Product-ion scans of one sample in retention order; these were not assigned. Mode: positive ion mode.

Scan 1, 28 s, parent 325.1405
Ion m/z | rel. int.
88.111 | 27
123.085 | 23
149.020 | 24
160.899 | 25
161.091 | 11
163.073 | 22
175.114 | 21
180.187 | 17
182.057 | 12
191.074 | 18
195.054 | 27
195.093 | 15
196.098 | 12
196.141 | 12
199.110 | 12
209.115 | 19
220.970 | 13
222.131 | 13
223.087 | 23
233.080 | 48
233.127 | 25
233.159 | 13
237.112 | 34
237.131 | 15
238.118 | 33
243.071 | 13
251.185 | 21
252.192 | 17
279.115 | 67
283.154 | 18
289.301 | 15
293.164 | 46
307.155 | 103
308.225 | 15
308.271 | 11
325.144 | 999

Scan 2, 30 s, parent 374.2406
Ion m/z | rel. int.
59.063 | 17
88.114 | 77
102.128 | 21
115.075 | 25
123.115 | 16
135.116 | 18
139.079 | 15
163.072 | 16
247.171 | 40
261.103 | 19
275.167 | 72
279.204 | 15
290.180 | 16
290.189 | 26
291.170 | 28
293.171 | 46
293.240 | 15
300.172 | 39
303.235 | 22
307.189 | 59
307.209 | 18
311.213 | 20
321.244 | 47
323.220 | 18
325.190 | 31
325.213 | 51
339.181 | 15
339.207 | 74
339.254 | 126
356.233 | 32
357.159 | 22
357.183 | 27
357.217 | 45
357.238 | 33
357.264 | 53
374.246 | 999

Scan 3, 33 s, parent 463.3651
Ion m/z | rel. int.
88.113 | 598
376.259 | 122
463.364 | 999

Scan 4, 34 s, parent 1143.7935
Ion m/z | rel. int.
376.259 | 554
393.286 | 999
751.511 | 339
768.537 | 879
1143.786 | 291

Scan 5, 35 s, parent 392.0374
Ion m/z | rel. int.
95.088 | 61
113.060 | 53
123.118 | 55
139.114 | 49
149.023 | 495
150.028 | 227
167.030 | 75
181.131 | 45
205.098 | 71
250.170 | 66
275.162 | 41
279.142 | 97
279.153 | 155
293.216 | 43
297.167 | 43
302.189 | 58
308.199 | 66
310.243 | 132
311.213 | 44
311.225 | 44
328.251 | 45
332.212 | 91
333.197 | 45
339.226 | 61
343.174 | 46
343.213 | 108
343.255 | 211
350.980 | 62
357.209 | 47
357.231 | 152
357.289 | 47
374.232 | 48
375.212 | 80
375.246 | 999
375.281 | 48
376.262 | 820

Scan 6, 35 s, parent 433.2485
Ion m/z | rel. int.
107.085 | 26
119.086 | 306
120.088 | 189
135.080 | 132
136.084 | 73
281.138 | 37
282.144 | 59
398.203 | 26
415.217 | 21
416.216 | 999
433.243 | 335

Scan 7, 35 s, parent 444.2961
Ion m/z | rel. int.
69.046 | 98
185.114 | 39
293.174 | 26
302.185 | 38
375.065 | 24
376.262 | 999
427.361 | 21
444.295 | 802

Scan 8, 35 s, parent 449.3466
Ion m/z | rel. int.
74.098 | 132
302.194 | 10
376.258 | 117
449.349 | 999

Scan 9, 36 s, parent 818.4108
Ion m/z | rel. int.
119.085 | 90
135.079 | 23
267.123 | 21
281.139 | 45
387.180 | 226
404.209 | 154
415.210 | 999
432.239 | 534
818.416 | 471

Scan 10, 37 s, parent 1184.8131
Ion m/z | rel. int.
434.313 | 999
809.566 | 438
1184.817 | 288

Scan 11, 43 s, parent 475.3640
Ion m/z | rel. int.
59.063 | 241
60.066 | 40
60.084 | 27
100.111 | 54
119.084 | 49
120.086 | 17
231.244 | 24
251.048 | 18
302.186 | 31
363.171 | 62
376.214 | 16
376.260 | 485
401.162 | 17
415.206 | 68
415.229 | 26
416.216 | 111
440.308 | 22
440.376 | 18
458.224 | 18
473.769 | 37
475.362 | 999

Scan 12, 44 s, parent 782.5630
Ion m/z | rel. int.
376.257 | 641
390.275 | 828
393.288 | 483
398.239 | 40
407.304 | 593
415.212 | 18
437.195 | 51
438.197 | 48
453.162 | 23
721.133 | 18
722.202 | 18
765.525 | 225
765.593 | 18
782.559 | 999

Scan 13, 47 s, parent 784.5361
Ion m/z | rel. int.
374.248 | 34
376.259 | 999
392.254 | 324
393.287 | 636
767.499 | 94
767.532 | 43
784.536 | 294

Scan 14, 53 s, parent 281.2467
Ion m/z | rel. int.
84.082 | 20
93.034 | 21
95.087 | 20
98.972 | 28
121.028 | 36
122.034 | 25
123.033 | 20
149.023 | 463
150.027 | 765
151.028 | 999
205.086 | 38
206.086 | 49
207.092 | 185
249.184 | 21
263.234 | 44
281.251 | 62

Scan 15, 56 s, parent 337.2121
Ion m/z | rel. int.
59.063 | 825
201.044 | 25
216.944 | 20
216.957 | 23
220.082 | 21
254.142 | 24
277.009 | 39
279.092 | 46
337.217 | 999

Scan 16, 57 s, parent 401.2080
Ion m/z | rel. int.
59.062 | 644
88.112 | 217
89.073 | 13
89.115 | 62
334.242 | 24
341.111 | 13
341.181 | 13
383.315 | 38
384.276 | 16
401.207 | 999

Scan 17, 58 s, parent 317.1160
Ion m/z | rel. int.
79.054 | 13
81.072 | 28
83.086 | 28
84.091 | 27
95.088 | 30
97.102 | 20
111.115 | 13
119.083 | 16
121.098 | 18
123.120 | 27
127.111 | 17
136.119 | 31
138.131 | 13
142.130 | 21
148.122 | 18
150.136 | 22
196.910 | 28
222.183 | 34
236.250 | 31
246.232 | 43
250.187 | 50
254.266 | 28
256.963 | 127
257.186 | 44
264.239 | 80
268.195 | 73
281.248 | 60
282.252 | 659
299.217 | 22
299.263 | 22
300.190 | 17
300.221 | 82
300.260 | 341
317.115 | 999

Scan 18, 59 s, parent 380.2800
Ion m/z | rel. int.
57.073 | 22
60.084 | 48
102.127 | 999
119.087 | 58
133.084 | 30
149.021 | 55
195.120 | 132
233.082 | 31
251.048 | 247
267.192 | 51
279.157 | 55
307.243 | 87
320.137 | 33
320.156 | 23
339.208 | 41
345.262 | 34
363.175 | 35
363.215 | 35
363.310 | 240

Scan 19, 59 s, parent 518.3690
Ion m/z | rel. int.
117.054 | 26
143.151 | 45
159.064 | 571
184.075 | 134
227.133 | 36
253.199 | 60
265.268 | 91
274.264 | 35
357.219 | 30
381.299 | 999
381.334 | 21
421.363 | 123
423.281 | 44
438.359 | 22
438.390 | 112
441.324 | 424
483.360 | 35
483.378 | 65
500.316 | 54
501.323 | 24
501.340 | 90
501.365 | 60

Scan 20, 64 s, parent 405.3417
Ion m/z | rel. int.
59.062 | 86
105.076 | 25
123.116 | 36
127.095 | 19
174.130 | 7
179.100 | 15
238.916 | 55
268.121 | 18
332.265 | 170
345.224 | 61
347.267 | 10
370.280 | 42
387.292 | 65
387.353 | 43
388.168 | 75
388.185 | 89
388.259 | 54
405.348 | 999

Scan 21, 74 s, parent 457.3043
Ion m/z | rel. int.
57.073 | 12
59.062 | 247
88.115 | 43
89.117 | 22
101.109 | 12
127.080 | 18
230.090 | 6
273.151 | 20
311.116 | 7
332.328 | 7
337.204 | 42
397.146 | 8
397.236 | 47
399.261 | 158
422.333 | 24
423.245 | 16
440.269 | 45
440.329 | 25
457.308 | 999

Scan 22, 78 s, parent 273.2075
Ion m/z | rel. int.
55.060 | 168
58.070 | 74
59.065 | 543
77.045 | 57
99.041 | 129
100.076 | 65
102.096 | 131
123.077 | 215
128.956 | 183
133.098 | 75
143.073 | 58
157.096 | 202
161.139 | 82
163.150 | 83
171.103 | 85
171.115 | 127
172.095 | 127
181.154 | 130
185.126 | 176
189.163 | 133
199.157 | 182
213.253 | 142
214.088 | 189
214.144 | 47
220.227 | 192
225.120 | 388
231.123 | 147
238.193 | 50
240.147 | 150
255.180 | 999
255.206 | 361
255.220 | 103
256.135 | 259
256.160 | 155
256.231 | 414
256.262 | 710

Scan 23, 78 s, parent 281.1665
Ion m/z | rel. int.
121.028 | 30
122.032 | 46
123.034 | 21
149.022 | 546
150.026 | 845
151.027 | 999
205.085 | 47
206.090 | 83
207.090 | 229
263.235 | 25
281.167 | 294

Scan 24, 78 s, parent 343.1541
Ion m/z | rel. int.
59.064 | 95
93.071 | 54
102.125 | 21
105.034 | 93
121.095 | 23
127.084 | 63
140.068 | 25
163.076 | 438
169.059 | 27
174.995 | 37
195.133 | 39
197.130 | 78
224.115 | 21
238.925 | 43
242.091 | 32
256.163 | 50
256.268 | 89
265.132 | 23
280.265 | 70
284.167 | 59
285.162 | 23
290.258 | 95
301.135 | 163
301.172 | 36
301.206 | 36
302.147 | 999
308.260 | 208
308.274 | 70
308.281 | 37
311.231 | 135
325.242 | 38
325.279 | 75
326.204 | 25
326.281 | 126
326.317 | 113
327.085 | 112

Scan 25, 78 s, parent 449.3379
Ion m/z | rel. int.
59.063 | 231
74.097 | 52
112.073 | 10
123.119 | 40
223.091 | 28
303.227 | 32
369.283 | 9
376.240 | 9
376.276 | 27
377.317 | 9
387.287 | 36
389.209 | 55
396.288 | 65
405.035 | 9
405.298 | 19
414.291 | 9
431.311 | 38
431.402 | 10
449.341 | 999

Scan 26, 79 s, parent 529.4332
Ion m/z | rel. int.
59.063 | 81
131.086 | 21
133.102 | 21
339.289 | 46
340.287 | 67
340.304 | 25
387.285 | 72
387.307 | 24
388.292 | 717
389.267 | 106
409.252 | 26
411.120 | 26
471.370 | 22
512.308 | 29
512.336 | 21
520.875 | 42
529.432 | 999

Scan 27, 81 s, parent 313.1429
Ion m/z | rel. int.
65.040 | 22
91.056 | 712
121.027 | 23
149.022 | 999
205.086 | 298
239.068 | 61
239.198 | 24
268.265 | 59
281.212 | 23
295.223 | 26
296.218 | 26
313.144 | 487

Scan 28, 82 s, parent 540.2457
Ion m/z | rel. int.
119.087 | 35
327.100 | 26
379.165 | 39
405.147 | 256
445.181 | 149
479.186 | 43
505.339 | 22
523.224 | 999
523.417 | 30
540.254 | 234

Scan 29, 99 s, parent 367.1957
Ion m/z | rel. int.
59.063 | 7
88.113 | 203
89.116 | 71
105.002 | 8
119.019 | 5
145.030 | 7
149.023 | 6
151.008 | 7
157.035 | 7
179.037 | 6
191.037 | 10
192.044 | 6
219.066 | 11
231.063 | 5
231.074 | 7
280.090 | 7
284.122 | 6
301.140 | 10
322.309 | 18
349.310 | 18
350.289 | 8
367.195 | 999

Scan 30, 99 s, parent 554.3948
Ion m/z | rel. int.
184.074 | 93
413.303 | 98
478.328 | 64
496.339 | 999
554.391 | 211

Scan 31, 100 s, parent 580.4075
Ion m/z | rel. int.
184.073 | 120
283.283 | 21
284.291 | 21
301.141 | 233
302.145 | 240
302.302 | 42
504.346 | 44
522.353 | 999

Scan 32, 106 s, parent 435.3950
Ion m/z | rel. int.
59.064 | 43
81.071 | 17
86.100 | 7
123.116 | 52
124.998 | 19
135.114 | 12
139.076 | 9
193.201 | 7
231.112 | 8
264.186 | 8
278.236 | 17
296.250 | 52
296.262 | 9
304.229 | 14
334.310 | 14
343.193 | 43
350.199 | 48
352.170 | 19
362.303 | 107
365.314 | 25
375.159 | 5
375.171 | 15
375.292 | 20
376.256 | 53
377.305 | 10
383.325 | 30
399.066 | 21
399.332 | 31
400.326 | 41
417.328 | 42
418.255 | 21
418.331 | 71
435.392 | 999

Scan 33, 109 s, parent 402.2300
Ion m/z | rel. int.
59.062 | 23
111.050 | 20
113.061 | 38
123.117 | 28
129.053 | 32
193.056 | 32
267.104 | 25
267.262 | 21
283.265 | 42
303.228 | 51
321.241 | 105
325.286 | 44
335.307 | 84
340.367 | 23
342.109 | 56
343.195 | 999
344.193 | 24
353.259 | 55
353.287 | 52
367.288 | 51
367.322 | 76
367.351 | 39
385.296 | 84
385.327 | 37
385.346 | 49
402.228 | 332

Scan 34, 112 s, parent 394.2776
Ion m/z | rel. int.
57.073 | 16
81.073 | 15
95.087 | 16
121.102 | 14
122.025 | 24
123.120 | 18
133.090 | 12
135.113 | 20
149.133 | 19
177.118 | 18
177.158 | 13
195.123 | 78
273.256 | 12
311.130 | 10
311.177 | 19
334.172 | 23
335.132 | 15
376.247 | 14
377.264 | 502
377.326 | 126
394.272 | 999

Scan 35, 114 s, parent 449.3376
Ion m/z | rel. int.
59.063 | 265
71.059 | 11
107.088 | 10
147.117 | 8
149.023 | 12
171.146 | 56
203.138 | 14
230.119 | 19
286.253 | 5
291.229 | 91
329.216 | 12
366.189 | 6
378.289 | 43
396.298 | 55
396.310 | 123
414.299 | 103
415.315 | 74
432.368 | 20
449.333 | 999

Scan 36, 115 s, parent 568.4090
Ion m/z | rel. int.
104.107 | 24
184.072 | 107
492.346 | 60
510.356 | 999
568.407 | 171

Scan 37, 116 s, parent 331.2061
Ion m/z | rel. int.
59.061 | 37
81.070 | 47
88.111 | 37
91.056 | 637
92.059 | 305
98.986 | 145
119.082 | 43
121.027 | 58
149.022 | 833
149.128 | 85
150.026 | 430
174.993 | 92
176.991 | 52
205.088 | 200
206.087 | 419
207.132 | 25
238.124 | 40
240.075 | 115
240.096 | 54
246.234 | 69
296.268 | 133
313.149 | 70
313.169 | 46
313.213 | 31
313.264 | 31
313.274 | 131
314.150 | 999
314.287 | 124
316.156 | 70
316.178 | 155
316.200 | 31

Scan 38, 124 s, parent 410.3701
Ion m/z | rel. int.
59.063 | 154
86.098 | 13
88.111 | 13
104.990 | 19
110.978 | 11
131.073 | 15
132.111 | 42
132.139 | 145
149.022 | 74
150.027 | 64
151.028 | 37
196.126 | 38
234.086 | 12
292.275 | 13
309.126 | 14
309.187 | 23
310.244 | 14
322.314 | 49
325.057 | 14
327.164 | 28
336.259 | 33
339.282 | 14
351.171 | 15
357.278 | 15
369.212 | 460
375.266 | 43
375.318 | 35
392.293 | 18
392.370 | 26
393.253 | 58
393.272 | 55
393.284 | 36
393.302 | 171
393.351 | 36
393.388 | 28
410.371 | 999

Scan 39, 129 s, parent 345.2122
Ion m/z | rel. int.
59.061 | 22
98.986 | 18
155.030 | 21
155.037 | 33
157.083 | 44
167.040 | 40
175.998 | 18
176.992 | 18
180.183 | 18
216.030 | 19
216.039 | 19
229.104 | 113
244.125 | 35
250.992 | 14
252.055 | 35
262.969 | 36
263.232 | 36
277.215 | 29
285.091 | 30
285.166 | 338
285.200 | 15
285.240 | 131
287.169 | 22
309.240 | 47
310.261 | 23
327.242 | 40
327.282 | 24
328.001 | 16
328.080 | 542
328.206 | 76
328.242 | 24
328.257 | 36
328.281 | 76
328.323 | 16
329.008 | 32
345.212 | 999

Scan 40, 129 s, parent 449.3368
Ion m/z | rel. int.
59.063 | 205
123.115 | 17
149.027 | 5
152.070 | 5
171.154 | 6
305.240 | 17
310.274 | 12
322.244 | 10
329.222 | 19
346.315 | 9
367.276 | 6
376.322 | 38
389.197 | 6
389.323 | 6
390.293 | 6
391.365 | 5
396.311 | 11
396.320 | 7
413.341 | 7
414.304 | 13
414.315 | 10
431.313 | 11
432.310 | 24
449.337 | 999

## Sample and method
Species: Mus musculus
Sample: method: QTOF positive mode; material: macrophages; genotype: RAGE knockout
Title: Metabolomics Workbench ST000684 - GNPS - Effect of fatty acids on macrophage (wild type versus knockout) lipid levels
